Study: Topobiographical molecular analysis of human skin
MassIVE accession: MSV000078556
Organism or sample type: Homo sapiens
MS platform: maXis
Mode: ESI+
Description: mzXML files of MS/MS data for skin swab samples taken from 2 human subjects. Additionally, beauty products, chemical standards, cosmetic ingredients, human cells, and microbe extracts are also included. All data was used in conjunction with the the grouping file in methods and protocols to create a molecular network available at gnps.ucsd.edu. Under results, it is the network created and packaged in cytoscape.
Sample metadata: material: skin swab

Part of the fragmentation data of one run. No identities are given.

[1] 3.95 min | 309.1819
strong (>30%): 109.0948 131.0839 135.1190 147.1140 150.0898 151.0104 183.1001 186.0934 187.1434 189.1192 199.1293 209.1875 217.1417 242.1608 245.1466 272.1268 299.1208 307.1892

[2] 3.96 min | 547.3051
strong (>30%): 309.1763
medium (5-30%): 130.0161 181.0556 199.0410 259.0940 261.1082 306.1288 308.2062 310.1859 311.0525 311.1917 350.1111 372.2032 400.1847 445.0477 489.9010 527.4717 538.4980

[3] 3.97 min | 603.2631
strong (>30%): 261.1105 365.1342 366.1383
medium (5-30%): 366.2205 428.2417
weak (<5%): 278.1626 367.1478

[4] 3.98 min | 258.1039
strong (>30%): 105.0337 163.0748 164.0785 239.1262
medium (5-30%): 165.0813 240.1312 241.1253 256.2643 258.1016
weak (<5%): 106.0377 197.0145 207.1809 217.0771

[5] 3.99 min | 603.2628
strong (>30%): 365.1351 366.1396
medium (5-30%): 105.0356 261.1111 262.1142 313.2002 364.2155 601.2479
weak (<5%): 197.0597 208.0789 288.1768 352.6568 361.6528 364.1904 366.2199 382.2050 384.2252 405.1962

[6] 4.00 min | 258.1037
strong (>30%): 105.0335 163.0751 239.1272
medium (5-30%): 106.0336 164.0770 165.0770 217.0772 223.1669 239.1664 240.1296 256.2660
weak (<5%): 117.0929 125.0941 140.9968 195.1023 206.1644 218.0862 220.1790

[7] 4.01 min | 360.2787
strong (>30%): 105.0330 163.0755 324.2493
medium (5-30%): 95.0829 217.0596 221.1478 229.1917 231.2113 240.1602 249.1864 249.2192 251.2020 282.2067 325.2550 326.2280 342.2636 343.2409 358.2556

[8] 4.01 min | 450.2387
strong (>30%): 433.2059 434.2070
medium (5-30%): 111.0440 155.0721 173.0791 432.2380 435.2068
weak (<5%): 127.0761 255.0451

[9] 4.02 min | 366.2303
strong (>30%): 364.2091
medium (5-30%): 191.1387 194.0872 209.1531 228.1233 245.1840 251.1937 257.1996 275.2024 280.1487 281.1478 293.2135 309.2030 323.0794 324.8310 326.2280 326.9919 350.2296

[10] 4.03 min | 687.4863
strong (>30%): 240.1592 326.2325 344.2430
medium (5-30%): 107.0850 121.1003 171.1024 233.1893 251.1981 260.1465 308.2223 310.2404 327.2351 328.2466 345.2463 346.2556 651.4527 669.4651 687.4816

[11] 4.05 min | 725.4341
strong (>30%): 366.2224 382.1930 725.4272
medium (5-30%): 250.1111 252.0878 252.1268 253.1299 254.1052 268.1203 270.1365 288.1477 296.1172 298.0949 314.1245 320.1918 338.1964 339.2060 367.2265

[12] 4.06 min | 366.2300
strong (>30%): 105.0661 122.0830 134.0647 140.0046 153.0641 169.0839 200.0915 243.1023 249.1885 252.2394 282.1296 291.1939 293.1990 302.7841 323.0761 324.1646 348.1808 364.2079

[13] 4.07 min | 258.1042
strong (>30%): 105.0327 163.0752 239.1280
medium (5-30%): 106.0385 117.0915 123.0399 160.9967 164.0790 165.0811 178.9969 197.0835 223.1620 240.1305
weak (<5%): 112.9919 202.1896 221.1241 231.1192 235.9093

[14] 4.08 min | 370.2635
strong (>30%): 277.2157 295.2263 352.2480 368.2369
medium (5-30%): 163.1143 232.1361 259.2040 275.1996 278.2200 279.2295 296.2354 297.2316 317.2086 324.2539 334.2369 336.2521 353.2467 354.2581

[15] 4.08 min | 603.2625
strong (>30%): 261.1087 365.1362
medium (5-30%): 128.0646 364.2098 366.1393 366.2182 367.1404 455.1256
weak (<5%): 141.0252 164.0873 205.1949 263.1135 278.1361 341.9480 349.9809 368.2413 414.2118 475.1817

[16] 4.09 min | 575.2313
strong (>30%): 337.1037
medium (5-30%): 176.1028 209.1559 261.1126 265.1664 306.1741 327.2293 335.1249 338.1085 339.1043 339.2215 365.1335 382.1797 404.2124 479.2779 492.1570 541.2887 573.4560

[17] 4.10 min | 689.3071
strong (>30%): 689.2997
medium (5-30%): 326.2325 346.2583 655.4433
weak (<5%): 129.0724 140.0047 163.0776 207.1135 269.1893 316.8531 344.2435 519.3019 537.1010 594.1041 669.4605 673.4365 686.4025 687.4684

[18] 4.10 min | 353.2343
strong (>30%): 261.2228 353.2295
medium (5-30%): 135.1167 139.1090 149.1317 159.0678 177.1652 191.1382 228.1574 243.2126 259.2020 260.2123 262.2204 277.2151 279.2295 289.1164 336.2492 351.2152

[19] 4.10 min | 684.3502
strong (>30%): 111.0424 155.0690 173.0816 217.1089 235.1158 323.1664 353.2266 368.2276 433.2032 434.2086 475.2597 605.2617 649.3043 651.2892 667.3182 681.4316 684.3586
medium (5-30%): 390.1819

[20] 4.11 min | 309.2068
strong (>30%): 309.2033
medium (5-30%): 109.1031 111.0830 131.0862 144.0878 151.1465 183.0975 203.1039 204.9074 224.9460 233.2220 235.2037 263.1740 273.1414 285.1302 290.2430 291.2035 307.1894

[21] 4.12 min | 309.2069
strong (>30%): 309.2036
medium (5-30%): 95.0798 107.0792 111.0809 129.0588 135.0797 144.0544 161.1304 163.1514 169.1176 223.0860 223.1691 233.1815 235.2076 236.2141 255.1595 264.2307 267.1541

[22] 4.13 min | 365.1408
strong (>30%): 365.1359
weak (<5%): 91.0594 121.1008 122.0018 150.0995 181.0878 181.1172 189.1193 191.1070 200.1253 201.1505 227.0654 231.1677 243.0980 248.1100 257.1900 293.2044 308.2128

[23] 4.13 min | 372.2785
strong (>30%): 261.2214 336.2533 354.2603
medium (5-30%): 109.1014 135.1148 163.1488 228.1541 233.2263 242.1775 243.2103 244.2179 256.1897 262.2228 279.2324 296.2296 337.2580 352.2421 356.2721

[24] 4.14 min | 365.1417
strong (>30%): 107.0360 123.1112 141.1220 163.0759 171.1353 199.1532 235.1980 240.1536 243.0965 256.1641 293.2101 305.1450 307.1803 310.1042 328.2290 341.2092 347.2723 363.2034

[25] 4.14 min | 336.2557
strong (>30%): 177.1645 261.2184 262.2261 280.2291 308.2286 336.2519
medium (5-30%): 105.0335 105.0723 121.1030 145.1050 165.1264 189.9569 190.1789 222.0773 231.2039 254.1681 274.1642 326.1259

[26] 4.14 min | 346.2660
strong (>30%): 217.1933 251.2000 310.2354
medium (5-30%): 105.0328 135.1170 151.1108 161.1324 163.0758 164.0813 230.1409 235.2046 253.2157 258.1653 264.2307 271.2281 311.2343 326.2303 328.2456

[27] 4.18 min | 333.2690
strong (>30%): 149.0593
medium (5-30%): 105.0318 137.1397 150.0650 167.0707 233.1188 251.1985 259.1984 261.2163 279.2366 280.2401 297.2435 311.6820 313.2167 314.2649 315.1190 315.1899 315.2644

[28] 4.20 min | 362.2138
strong (>30%): 105.0332 163.0752 164.0769 233.1913 251.1984 308.2229 326.2308 360.2653
medium (5-30%): 133.1042 135.1158 142.0543 243.0952 244.1548 269.2144 270.2147 324.2585 327.2320 344.2439

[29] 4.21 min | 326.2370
strong (>30%): 233.1905 251.2006 326.2327
medium (5-30%): 109.1022 113.0970 119.0865 131.0849 135.1165 139.1107 141.0894 153.1268 195.1401 205.1949 215.1789 234.1902 252.2038 280.2274 308.2219

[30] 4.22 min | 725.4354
strong (>30%): 224.0954 238.1119 242.1059 256.1224 260.1140 366.2229 380.2378 382.1929 383.1926
medium (5-30%): 225.0994 226.1091 243.1098 252.0910 286.0993 356.2123 381.1949 384.2043 400.1966

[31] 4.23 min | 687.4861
strong (>30%): 326.2325 344.2413
medium (5-30%): 121.0997 149.1316 214.1417 230.1361 233.1863 244.1541 251.2022 308.2215 327.2350 328.2518 342.2273 345.2425 471.2345 651.4513 669.4639 687.4803

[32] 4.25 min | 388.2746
strong (>30%): 260.1476 277.2149 279.2302 295.2249 352.2480 354.2608 386.2820
medium (5-30%): 240.1601 256.1541 258.1706 259.2054 278.2169 282.2045 297.2374 336.2522 353.2524 370.2595 388.2704

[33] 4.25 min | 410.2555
strong (>30%): 410.2503
medium (5-30%): 156.0852 298.1280 312.2509 357.2360 408.2217
weak (<5%): 95.0857 107.0855 110.0669 124.0751 126.0006 128.0714 185.0670 228.1905 293.1501 293.1808 387.1700 397.6869

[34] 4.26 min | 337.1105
strong (>30%): 109.1022 172.0941 335.1958
medium (5-30%): 105.0275 127.0742 130.0480 130.0638 215.0840 237.1589 247.1667 251.1955 260.1632 261.2182 263.1588 265.2217 277.2052 290.1619 322.1989

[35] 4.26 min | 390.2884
strong (>30%): 258.1694 279.2300 352.2453 354.2624
medium (5-30%): 161.1334 165.1245 199.1357 240.1584 259.1720 260.1493 272.1843 277.2141 280.2335 297.2411 336.2569 355.2652 370.2548 388.2018

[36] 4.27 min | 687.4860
strong (>30%): 326.2326 344.2423
medium (5-30%): 107.0833 121.1014 251.2023 308.2198 309.2222 327.2320 328.2351 329.2696 345.2471 367.2249 509.3367 634.4529 651.4569 669.4742 684.4456 687.4806

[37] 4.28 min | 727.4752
strong (>30%): 366.2210 382.1909 388.2026 725.4295 727.4676
medium (5-30%): 224.0950 238.1103 250.1097 256.1202 268.1236 274.1334 284.1189 338.1920 356.2074 367.2313 382.0962 384.2379 400.2014

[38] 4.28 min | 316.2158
strong (>30%): 105.0326 149.0594 241.1787 259.1876 298.2051
medium (5-30%): 150.0609 192.0757 196.1842 203.1180 235.1687 252.1970 253.1966 260.1974 270.2033 283.1655 299.2025 299.2583 305.6765

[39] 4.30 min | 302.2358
strong (>30%): 209.1898 284.2221
medium (5-30%): 111.0806 113.0955 121.0970 122.1094 135.1199 149.1291 163.0788 191.1783 193.1768 207.0791 266.2084 268.2146 285.2226 291.1379 295.2098 300.1189

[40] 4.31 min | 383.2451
strong (>30%): 383.2401
medium (5-30%): 120.0832 134.1062 163.0726 175.1330 177.0434 177.0989 179.0997 184.0997 200.0718 215.1422 238.1457 259.0460 280.0627 340.2256 381.1950 381.2259 381.2820

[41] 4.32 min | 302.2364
strong (>30%): 191.1797 209.1900 284.2196
medium (5-30%): 95.0868 109.1026 121.1028 135.1174 140.1129 156.0826 190.1680 210.1923 238.2129 251.1983 273.1577 285.2243
weak (<5%): 107.0876 159.0853 261.1111

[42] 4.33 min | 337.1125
strong (>30%): 110.0782 120.0876 131.0784 133.0743 161.1308 163.1542 167.1066 177.1254 193.1105 198.7885 202.1115 211.1146 228.1243 251.2004 257.1836 261.2215 272.1071 335.1816

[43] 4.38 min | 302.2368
strong (>30%): 191.1796 209.1901 284.2213
medium (5-30%): 95.0835 109.1003 121.1008 123.1178 135.1179 149.1277 249.1846 266.2118 285.2267
weak (<5%): 111.0804 112.0756 125.1365 203.1807 232.1694 239.2191

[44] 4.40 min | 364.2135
strong (>30%): 364.2093
weak (<5%): 136.1170 171.1041 175.1493 182.1167 238.2776 243.1016 248.8089 250.1927 280.1546 281.1545 316.2798 318.1461 322.2057 324.2112 342.9193 347.2261 350.2375

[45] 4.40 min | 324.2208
strong (>30%): 171.0998 249.1826 324.2165
medium (5-30%): 125.0944 135.1137 189.1111 193.1552 194.1581 200.1269 213.1637 229.1260 233.1869 250.1849 251.1997 267.1951 268.1920 269.1915 278.2114

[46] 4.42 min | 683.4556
strong (>30%): 342.2266
medium (5-30%): 125.0950 171.1001 228.1240 249.1840 267.1909 324.2166 325.2202 326.2321 343.2293 344.2395

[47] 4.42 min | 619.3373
strong (>30%): 619.3303
medium (5-30%): 127.0517 168.1053 195.1106 199.1110 255.2306 256.2355 265.1622 273.2430 309.1663 347.0937 364.2080 365.1003 378.1843 380.1706 457.2774 503.3223
weak (<5%): 146.0900

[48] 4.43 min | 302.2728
strong (>30%): 266.2472
medium (5-30%): 107.0683 109.1017 183.1757 188.0842 209.1875 234.2205 234.9376 236.2368 237.2373 239.1623 243.1911 249.2186 251.2003 261.1120 267.2498 284.2194 284.2620

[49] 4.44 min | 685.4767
strong (>30%): 326.2315 344.2431
medium (5-30%): 107.0866 133.0865 146.0943 155.0988 168.1079 177.1124 199.1264 215.1771 221.1409 251.1999 254.1398 265.1680 308.2239 327.2321 345.2429 651.4604

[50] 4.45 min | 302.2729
strong (>30%): 266.2474
medium (5-30%): 105.0675 183.1732 236.2371 237.2397 248.2330 249.2190 264.2357 267.2499 269.2121 284.2559
weak (<5%): 109.0979 184.1752 251.2004

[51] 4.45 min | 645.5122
strong (>30%): 302.2660
medium (5-30%): 123.0759 131.0702 161.0702 207.1734 221.1507 236.2389 246.2227 264.2253 266.2441 267.2418 284.2563 303.2672 326.2253 344.2435 375.1665 389.6698 442.6514

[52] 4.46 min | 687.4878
strong (>30%): 146.0938 326.2301 344.2434 345.2458
medium (5-30%): 133.0879 145.1039 177.1069 199.1235 210.1106 221.1380 274.7374 337.1097 366.2449 382.8544 388.2084 454.9471 485.3064 635.4475

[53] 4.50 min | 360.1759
strong (>30%): 105.0332 163.0747
medium (5-30%): 93.0683 105.0620 106.0372 127.0315 129.0701 137.0977 147.1180 149.1290 164.0763 226.1464 252.1572 258.1250 280.1491 325.2349 326.2264 340.0458

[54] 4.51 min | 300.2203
strong (>30%): 225.1860 243.1942
medium (5-30%): 106.0754 107.0854 111.1153 123.1130 125.0973 171.1022 180.1797 189.1621 193.1517 197.1886 207.1744 244.1951 249.1853 257.2451 282.2046 300.2188

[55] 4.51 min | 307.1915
strong (>30%): 106.0488 125.0960 137.0000 141.0890 149.1291 171.1015 183.1004 203.1124 220.8611 229.0412 233.1885 261.0694 267.0826 289.1329 289.1802 291.2058 299.1243 305.1742

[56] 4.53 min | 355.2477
strong (>30%): 353.2286 355.2447
medium (5-30%): 121.0680 132.9666 139.1120 159.0754 161.1359 163.0777 194.1066 205.1596 243.2034 262.2241 279.2293 289.1465 295.1689 302.1376 307.2501 332.2223

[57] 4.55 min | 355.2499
strong (>30%): 243.2095 279.2325 353.2292
medium (5-30%): 95.0857 139.1073 150.1409 168.1080 185.0425 243.0558 251.2032 261.2251 271.8710 280.2279 304.0900 331.2123 338.1493 351.2281 353.1531

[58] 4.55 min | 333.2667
strong (>30%): 105.0331 149.0589 279.2327
medium (5-30%): 150.0623 183.1378 189.1630 213.1421 215.1817 223.1741 227.1673 231.1572 233.1837 251.2024 261.2246 280.2326 297.2395 298.2376 314.2921

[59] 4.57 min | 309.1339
strong (>30%): 307.1850
medium (5-30%): 115.0856 125.1004 150.1020 162.0788 169.1822 186.1152 197.0095 201.1054 215.1714 219.1770 223.1572 225.1098 266.1119 275.1983 277.1322 285.1671 304.1212

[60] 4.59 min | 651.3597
strong (>30%): 309.2027 310.2079 337.1035 365.1350
medium (5-30%): 128.1164 131.0885 223.1335 254.1537 307.1960 324.2114 326.2301 338.1081 363.2316 366.1393 366.2216 410.2145 498.2723 539.8141

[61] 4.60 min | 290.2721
strong (>30%): 288.2897 290.2689
medium (5-30%): 106.0864 254.2467 272.2589
weak (<5%): 273.2588

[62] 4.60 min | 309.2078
strong (>30%): 309.2040
medium (5-30%): 115.1091 129.0657 133.0629 135.1214 137.1001 146.1021 147.0844 149.1324 183.1217 198.1556 205.1152 233.1933 249.0883 281.1620 293.2128 299.1794 307.1889

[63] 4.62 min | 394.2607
strong (>30%): 149.0247 341.2498 392.2422
medium (5-30%): 102.0513 131.9756 159.1180 170.1043 177.1096 191.1565 195.1260 203.1833 261.1497 266.1801 321.1908 341.2204 349.1445 350.6769 360.6856

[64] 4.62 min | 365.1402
strong (>30%): 365.1348
medium (5-30%): 350.2724
weak (<5%): 97.0678 129.0769 145.1231 154.0819 158.0838 168.0978 217.1857 298.1760 319.2787 323.1310 330.1349 330.2065 344.0065 344.1910 347.3189 349.2150

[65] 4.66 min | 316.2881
strong (>30%): 149.0590 280.2625
medium (5-30%): 105.0347 106.0345 109.0994 121.1000 150.0615 214.2171 223.2066 250.2498 251.2595 263.2439 278.2480 281.2642 282.2718 298.2383 298.2713 316.2845

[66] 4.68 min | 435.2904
strong (>30%): 435.2841
medium (5-30%): 93.0703 106.0509 121.0391 122.9900 125.0226 139.0503 140.0517 141.0560 151.9886 207.0677 252.1574 272.1466 278.1494 312.1667 327.8808 333.3038 378.2668

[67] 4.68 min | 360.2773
strong (>30%): 105.0340 163.0748
medium (5-30%): 111.1166 124.1194 127.1123 131.0840 140.0494 143.0856 164.0777 231.2133 232.2089 249.1981 261.2173 267.2340 287.2427 292.0616 336.0539 342.2610

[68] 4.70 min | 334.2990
strong (>30%): 149.0598 298.2747 316.2839
medium (5-30%): 95.0846 102.0538 113.0596 149.1316 150.0638 153.0371 215.1189 221.2307 251.1984 259.1005 262.2241 280.2592 281.2476 299.2770 317.2883

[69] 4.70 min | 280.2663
strong (>30%): 280.2635
medium (5-30%): 105.0315 248.2377 250.2533 278.2497
weak (<5%): 93.0565 120.0855 138.0797 150.0874 163.1463 175.1489 231.1194 249.2428 254.9976 262.2547 263.2329 265.1786 278.1826

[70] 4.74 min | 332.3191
strong (>30%): 149.0596 332.3167
medium (5-30%): 101.9950 103.0520 105.0341 106.0396 121.0986 148.9471 150.0648 191.1427 230.1198 237.1863 251.1921 277.2183 281.0519 291.1176 293.1840 294.2097

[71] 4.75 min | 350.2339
strong (>30%): 350.2298
medium (5-30%): 101.9469 167.1401 198.0772 273.1907 331.1039 332.2172
weak (<5%): 141.1268 141.1623 177.1678 200.1197 221.1125 243.2048 255.1914 303.1887 310.2024 333.2268 335.2451

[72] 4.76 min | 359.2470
strong (>30%): 105.0348 163.0738 249.1823
medium (5-30%): 95.0799 106.0386 123.0812 129.0702 164.0768 171.1034 172.1062 185.1400 189.1131 203.1096 267.1943 325.2254 340.2735 341.2360 357.2724

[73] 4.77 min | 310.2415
strong (>30%): 135.1177 137.1329 217.1929 235.2054 264.2294
medium (5-30%): 95.1206 109.1006 121.0976 123.1171 149.1340 161.1309 175.1455 191.1824 200.0915 218.1953 236.2062 291.1979 292.2235

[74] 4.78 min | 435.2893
strong (>30%): 139.0485 435.2865
medium (5-30%): 97.0639 121.0369 163.0726 179.9203 194.0733 239.1440 239.2394 293.1738 307.1896 343.1726 362.2505 365.1363 398.1983 407.6697 415.2108 423.1871
